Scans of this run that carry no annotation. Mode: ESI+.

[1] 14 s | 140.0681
- Small (<8%): 118.967 117.967 115.970 114.971 57.935
- Medium (8-33%): 118.035 116.972 111.968 98.956 82.014 80.945
- Large (>33%): 140.068 116.966 100.024 74.097

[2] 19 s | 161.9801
- Small (<8%): 157.976 138.964
- Large (>33%): 156.975

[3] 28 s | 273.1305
- Small (<8%): 146.092 118.087 101.060
- Medium (8-33%): 128.071 84.081 68.050
- Large (>33%): 273.128

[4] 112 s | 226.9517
- Medium (8-33%): 158.965 90.982
- Large (>33%): 90.977

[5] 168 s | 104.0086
- Small (<8%): 99.003
- Medium (8-33%): 78.997 60.987
- Large (>33%): 97.008

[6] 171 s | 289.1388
- Small (<8%): 270.894 163.147 151.997 137.051 66.882
- Medium (8-33%): 90.977 62.982
- Large (>33%): 289.139

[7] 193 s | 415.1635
- Small (<8%): 246.073
- Medium (8-33%): 415.164 227.059
- Large (>33%): 263.080 245.070

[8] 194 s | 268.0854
- Small (<8%): 221.095 189.043
- Medium (8-33%): 263.080 209.049 171.033 107.049
- Large (>33%): 245.070 227.059

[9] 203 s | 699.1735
- Small (<8%): 344.089 326.077 299.096 91.869
- Medium (8-33%): 388.078 370.067 249.043
- Large (>33%): 387.075 369.065 343.085 325.075

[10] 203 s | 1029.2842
- Small (<8%): 925.991 526.266 262.311 142.971
- Medium (8-33%): 370.068 249.043
- Large (>33%): 387.076 369.064 343.085 325.074

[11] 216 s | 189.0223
- Small (<8%): 189.022 161.132
- Medium (8-33%): 154.046 145.041
- Large (>33%): 56.965

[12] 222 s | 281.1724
- Small (<8%): 263.071 234.279 210.804 148.095
- Medium (8-33%): 277.096
- Large (>33%): 281.172 259.086 241.074

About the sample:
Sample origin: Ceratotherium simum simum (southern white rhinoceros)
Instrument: Q Exactive
Preparation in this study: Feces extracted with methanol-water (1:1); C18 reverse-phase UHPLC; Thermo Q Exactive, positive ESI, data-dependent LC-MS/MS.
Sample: setting: zoo; extract: methanol-water (1:1); method: C18 reverse phase, positive ESI, Q Exactive; material: feces; health: healthy; latitude and longitude as deposited: 32.88 N, 117.23 W; sex: female
Study: SD Zoo - Rhino fecal samples 2019
